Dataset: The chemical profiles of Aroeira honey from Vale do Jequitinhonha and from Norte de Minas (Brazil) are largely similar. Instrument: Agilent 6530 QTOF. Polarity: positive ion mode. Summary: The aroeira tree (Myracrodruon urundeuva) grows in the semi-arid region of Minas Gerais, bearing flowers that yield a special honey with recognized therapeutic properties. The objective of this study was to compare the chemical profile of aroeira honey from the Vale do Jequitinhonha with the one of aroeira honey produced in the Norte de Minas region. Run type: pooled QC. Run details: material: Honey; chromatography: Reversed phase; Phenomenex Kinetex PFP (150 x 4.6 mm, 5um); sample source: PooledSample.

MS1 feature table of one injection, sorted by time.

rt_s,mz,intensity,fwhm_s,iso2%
149,226.079,1.7e3,5,-
149,333.091,1.7e3,3,-
149,131.049,1.6e3,6,-
149,617.171,1.4e3,4,-
149,179.033,1.4e3,5,-
149,197.044,1.3e3,5,-
149,775.240,1.2e3,4,-
150,125.023,4.4e3,7,-
150,901.283,3.7e3,5,-
150,729.245,3.4e3,4,-
150,243.086,2.8e3,4,-
150,740.229,2.8e3,5,-
150,291.039,2.7e3,6,-
150,613.195,2.5e3,6,-
150,213.079,2.3e3,3,-
150,565.176,2.2e3,4,-
150,117.055,2.0e3,10,-
150,141.055,2.0e3,8,-
150,217.049,2.0e3,4,-
150,187.062,2.0e3,4,-
150,103.040,1.9e3,8,-
150,703.205,1.6e3,5,-
150,261.096,1.6e3,5,-
150,470.180,1.2e3,7,-
150,144.066,4.7e3,15,-
150,259.084,3.6e3,3,-
150,369.117,3.6e3,4,-
150,559.165,3.4e3,4,-
150,113.023,2.6e3,9,-
150,133.065,2.1e3,8,-
150,157.051,1.9e3,4,-
150,421.134,1.8e3,6,-
150,167.069,1.6e3,9,-
150,444.169,1.6e3,8,-
150,721.220,1.5e3,3,-
150,883.274,1.2e3,3,-
150,453.161,1.1e3,6,-
151,1063.334,2.0e3,5,-
151,132.102,1.2e3,3,-
151,471.182,4.7e3,6,-
151,687.178,4.0e3,8,-
151,666.245,3.9e3,8,-
151,186.076,2.4e3,13,-
151,653.192,2.4e3,7,-
151,143.034,1.6e3,10,-
152,276.108,4.4e3,4,-
152,1319.412,2.2e3,5,-
152,102.084,2.1e3,5,-
152,158.118,1.8e3,4,-
152,797.233,1.7e3,7,-
152,1157.357,3.3e3,6,42
152,1481.461,1.4e3,4,-
152,828.299,1.2e3,5,-
153,114.056,2.4e3,25,-
153,310.130,2.2e3,3,-
153,100.076,2.2e3,3,-
153,349.131,1.6e3,5,-
153,242.073,1.6e3,5,-
153,168.066,1.4e3,8,-
153,382.137,1.4e3,10,-
153,688.183,1.3e3,6,-
153,1082.328,1.3e3,6,-
153,144.102,1.2e3,4,-
153,487.178,1.9e3,5,-
153,364.087,1.7e3,4,-
153,338.154,1.7e3,5,-
153,361.077,1.7e3,3,-
153,202.072,1.5e3,4,-
153,1091.839,1.5e3,6,-
153,426.158,1.2e3,5,-
153,200.064,1.1e3,3,-
153,320.143,1.1e3,6,-
154,374.166,4.8e3,7,-
154,354.108,4.4e3,6,-
154,767.227,3.2e3,6,-
154,281.575,2.1e3,4,-
154,228.087,2.1e3,5,-
154,1010.306,2.1e3,5,-
154,1175.369,2.0e3,7,-
154,166.055,2.0e3,3,-
154,242.101,1.9e3,4,-
154,929.281,1.8e3,6,-
154,201.006,1.6e3,7,-
154,775.214,1.5e3,6,-
154,1172.355,1.3e3,6,-
154,678.211,1.3e3,6,-
154,277.052,1.2e3,3,-
154,1253.381,1.2e3,5,-
154,1163.857,1.1e3,3,-
154,522.204,3.5e3,4,-
154,686.203,3.2e3,10,-
154,397.043,3.0e3,4,-
154,739.159,2.7e3,9,-
154,420.163,2.6e3,5,-
154,210.076,2.3e3,4,-
154,1100.340,2.1e3,7,-
154,155.022,2.0e3,3,-
154,1015.303,1.6e3,8,-
154,694.190,1.6e3,11,-
154,1181.361,1.6e3,7,-
154,304.102,1.6e3,4,-
154,596.174,1.3e3,5,-
154,263.063,1.3e3,3,-
154,930.790,1.2e3,5,-
154,412.181,1.2e3,10,-
154,316.110,1.2e3,5,-
155,938.286,4.3e3,10,-
155,232.123,3.7e3,6,-
155,435.636,2.3e3,5,-
155,289.054,2.3e3,3,-
155,436.135,2.2e3,3,-
155,184.070,2.1e3,8,-
155,622.170,2.1e3,3,-
155,286.092,2.0e3,5,-
155,1271.395,2.0e3,7,-
155,460.158,1.7e3,3,-
155,1091.332,1.6e3,5,-
155,856.241,1.4e3,6,-
155,1108.323,1.4e3,7,-
155,497.146,1.3e3,3,-
155,369.029,1.2e3,4,-
155,480.182,1.2e3,8,-
155,1343.408,1.1e3,3,-
155,1018.292,1.1e3,7,-
155,302.135,1.1e3,7,-
155,1013.316,4.6e3,8,-
155,416.167,4.2e3,4,-
155,114.092,3.6e3,3,-
155,1019.310,3.0e3,7,-
155,142.086,2.2e3,3,-
155,848.255,2.0e3,8,-
155,930.293,1.9e3,8,-
155,439.143,1.5e3,3,-
155,1010.805,1.5e3,5,-
155,169.008,1.4e3,2,-
155,124.999,1.3e3,5,-
155,156.075,1.2e3,6,-
155,606.688,1.1e3,4,-
156,687.210,3.0e3,3,-
156,1190.367,2.8e3,8,-
156,946.274,2.5e3,9,-
156,356.145,2.5e3,9,-
156,1027.301,1.9e3,5,-
156,1262.386,1.4e3,7,-
156,1176.374,1.0e3,7,-
156,235.166,3.0e3,3,-
156,1352.422,1.2e3,5,-
156,1182.878,1.2e3,7,-
157,1014.320,2.1e3,9,-
157,1442.950,1.1e3,4,-
157,1337.420,1.1e3,7,-
157,1035.806,1.1e3,2,-
157,1022.334,1.0e3,4,-
157,602.231,2.4e3,2,-
157,1355.436,1.4e3,3,-
158,1288.386,2.5e3,3,-
158,1198.860,1.4e3,6,-
158,1280.401,4.1e3,5,-
158,1272.910,2.0e3,4,-
158,729.162,1.7e3,5,-
158,706.187,1.5e3,8,-
158,1273.407,1.3e3,4,-
158,270.099,1.3e3,7,-
158,163.115,1.1e3,3,-
159,110.071,4.4e3,8,-
159,1117.331,4.3e3,6,-
159,644.238,3.3e3,4,-
159,482.185,3.2e3,4,-
159,1101.350,2.4e3,7,-
159,1361.422,2.1e3,5,-
159,692.203,1.3e3,11,-
159,865.247,4.8e3,4,-
159,703.195,4.2e3,6,-
159,849.772,2.4e3,8,-
159,434.118,2.3e3,9,-
159,901.210,2.1e3,8,-
159,549.093,1.8e3,14,-
159,351.069,1.6e3,5,-
159,1199.361,1.5e3,5,-
160,288.110,4.3e3,3,-
160,938.787,3.2e3,10,-
160,1190.873,2.6e3,8,-
160,1063.265,2.6e3,5,-
160,687.217,2.6e3,6,-
160,508.163,2.5e3,20,-
160,218.103,2.4e3,4,-
160,871.250,2.3e3,6,-
160,282.109,2.3e3,3,-
160,439.053,2.2e3,10,-
160,124.076,1.9e3,4,-
160,1191.373,1.8e3,7,-
160,622.168,1.7e3,9,-
160,469.062,1.4e3,8,-
160,711.195,1.2e3,4,-
160,445.121,1.1e3,5,-
160,248.113,4.4e3,4,-
160,705.186,4.2e3,11,-
160,337.110,2.7e3,5,-
160,451.611,2.4e3,6,-
160,597.183,2.3e3,4,-
160,305.136,2.3e3,4,-
160,350.118,1.9e3,4,-
160,358.148,1.7e3,3,-
160,308.136,1.7e3,5,-
160,540.228,1.6e3,7,-
160,288.142,1.3e3,5,-
160,558.087,1.1e3,3,-
161,234.134,4.9e3,4,-
161,409.130,4.8e3,3,-
161,397.043,3.6e3,10,-
161,379.177,3.3e3,4,-
161,396.187,3.3e3,5,-
161,188.091,3.2e3,3,-
161,613.163,3.0e3,5,-
161,370.084,2.6e3,7,-
161,287.123,2.5e3,3,-
161,345.103,2.1e3,3,-
161,264.144,1.9e3,5,-
161,321.047,1.9e3,4,-
161,114.057,1.9e3,11,-
161,398.156,1.8e3,4,-
161,298.104,1.8e3,6,-
161,382.138,1.8e3,7,-
161,124.039,1.8e3,4,-
161,761.226,1.5e3,3,-
161,577.108,1.5e3,5,-
161,513.122,1.5e3,5,-
161,347.143,1.3e3,6,-
161,531.138,1.2e3,5,-
161,318.156,1.1e3,3,-
161,394.170,2.7e3,4,-
161,428.118,2.4e3,3,-
161,200.125,1.6e3,5,-
161,198.112,1.6e3,3,-
161,721.147,1.5e3,5,-
161,246.134,1.4e3,7,-
161,376.161,1.3e3,9,-
161,187.068,1.3e3,3,-
161,112.993,1.2e3,8,-
162,614.180,4.9e3,7,-
162,264.075,4.3e3,6,-
162,326.137,3.9e3,4,-
162,354.106,3.5e3,9,-
162,261.029,3.3e3,12,-
162,146.117,3.2e3,3,-
162,533.148,3.1e3,5,-
162,579.100,3.0e3,11,-
162,293.171,2.7e3,3,-
162,245.052,2.6e3,10,-
162,156.102,2.2e3,3,-
162,125.047,2.2e3,5,-
162,229.028,2.1e3,19,-
162,190.106,2.1e3,4,-
162,274.129,2.1e3,14,-
162,522.215,1.9e3,4,-
162,379.034,1.9e3,10,-
162,271.044,1.7e3,3,-
162,1047.291,1.7e3,8,-
162,581.095,1.5e3,10,-
162,174.045,1.4e3,6,-
162,182.536,1.3e3,9,-
162,152.071,1.2e3,3,-
162,387.088,1.2e3,9,-
162,664.205,4.6e3,2,-
162,307.011,4.1e3,15,-
162,502.154,3.6e3,3,-
162,136.039,3.4e3,2,-
162,337.022,3.2e3,16,-
162,739.160,2.9e3,8,-
162,295.012,2.6e3,14,-
162,280.058,2.2e3,5,-
162,361.086,2.2e3,5,-
162,289.053,2.2e3,12,-
162,442.111,2.1e3,4,-
162,641.099,2.1e3,5,-
162,365.061,1.8e3,5,-
162,657.074,1.8e3,7,-
162,200.547,1.5e3,4,-
162,117.054,1.5e3,15,-
162,200.093,1.2e3,4,-
162,407.108,1.1e3,5,-
163,247.041,3.9e3,8,-
163,289.001,2.8e3,12,-
163,158.081,2.7e3,15,-
163,183.048,1.8e3,3,-
163,369.097,1.7e3,5,-
163,301.052,1.6e3,12,-
163,207.027,1.5e3,9,-
163,257.053,1.3e3,5,-
163,274.063,1.1e3,9,-
163,187.018,3.9e3,25,-
163,331.060,2.7e3,16,-
163,291.039,2.6e3,23,-
163,247.080,1.6e3,12,-
163,159.026,1.5e3,8,-
163,708.222,1.4e3,10,-
163,361.162,1.3e3,7,-
163,176.968,1.3e3,6,-
163,355.106,1.3e3,4,-
163,463.068,1.2e3,20,-
163,595.073,1.2e3,10,-
163,585.113,1.2e3,18,-
163,201.050,1.2e3,3,-
163,363.601,1.0e3,4,-
164,234.990,3.9e3,20,-
164,247.040,3.8e3,19,-
164,433.020,3.0e3,20,-
164,146.023,2.5e3,18,-
164,241.028,2.1e3,22,-
164,759.163,2.0e3,8,-
164,495.019,1.8e3,17,-
164,271.040,1.8e3,6,-
164,283.040,1.6e3,20,-
164,615.182,1.3e3,8,-
164,435.017,1.3e3,9,-
164,351.063,1.0e3,3,-
165,182.996,3.8e3,22,-
165,199.021,2.3e3,11,-
165,369.031,2.1e3,11,-
165,368.108,2.1e3,10,-
165,131.089,1.8e3,6,-
165,243.018,1.6e3,15,-
165,152.023,1.5e3,14,-
165,417.048,1.5e3,21,-
165,278.999,1.2e3,7,-
165,204.056,4.3e3,26,-
165,106.065,3.0e3,5,-
165,161.029,2.6e3,3,-
165,137.018,2.1e3,11,-
165,110.070,2.1e3,20,-
165,192.042,1.5e3,6,-
165,243.015,1.5e3,4,-
165,101.023,1.4e3,16,-
165,275.992,1.4e3,14,-
166,126.948,4.8e3,22,-
166,155.020,4.8e3,21,-
166,230.102,1.9e3,6,-
166,158.017,1.2e3,6,-
166,259.114,1.1e3,4,-
166,821.159,1.1e3,8,-
166,167.023,2.8e3,7,-
166,112.076,2.7e3,20,-
166,321.049,2.5e3,15,-
166,171.023,1.8e3,23,-
166,149.057,1.2e3,4,-
167,277.050,2.9e3,11,-
167,124.991,2.6e3,22,-
167,265.000,2.3e3,3,-
167,245.050,2.0e3,6,-
167,265.020,1.8e3,7,-
167,132.102,1.8e3,8,-
167,275.065,1.7e3,5,-
167,156.958,1.4e3,20,-
167,266.994,1.2e3,7,-
167,152.070,1.1e3,6,-
167,161.027,3.1e3,11,-
167,325.070,1.7e3,10,-
167,215.110,1.7e3,9,-
167,313.049,1.4e3,17,-
167,123.042,1.2e3,5,-
168,143.019,4.7e3,24,-
168,307.061,3.5e3,9,-
168,197.039,1.5e3,3,-
168,157.050,1.5e3,4,-
168,113.023,1.3e3,12,-
168,156.021,1.2e3,10,-
168,146.054,1.2e3,10,-
168,140.023,1.1e3,10,-
168,207.059,1.1e3,5,-
168,266.073,1.1e3,7,-
168,274.089,1.1e3,4,-
168,125.021,4.4e3,7,-
168,128.985,3.6e3,5,-
168,249.033,3.0e3,5,-
168,295.063,3.0e3,8,-
168,310.146,2.6e3,7,-
168,361.111,1.5e3,6,-
168,129.055,1.3e3,14,-
168,199.057,1.3e3,3,-
168,198.050,1.2e3,8,-
168,127.072,1.1e3,9,-
168,279.002,1.1e3,10,-
169,249.029,3.0e3,8,-
169,167.024,2.9e3,12,-
169,280.129,2.8e3,9,-
169,173.029,2.8e3,13,-
169,287.072,2.7e3,6,-
169,277.053,2.6e3,4,-
169,337.107,2.3e3,4,-
169,577.155,2.1e3,8,-
169,300.979,1.7e3,5,-
169,322.120,1.5e3,10,-
169,607.114,1.5e3,5,-
169,427.075,1.4e3,27,-
169,467.066,1.3e3,4,-
169,307.100,1.3e3,8,-
169,608.190,1.1e3,4,-
169,185.039,4.2e3,18,-
169,415.102,3.6e3,7,-
169,170.034,2.6e3,9,-
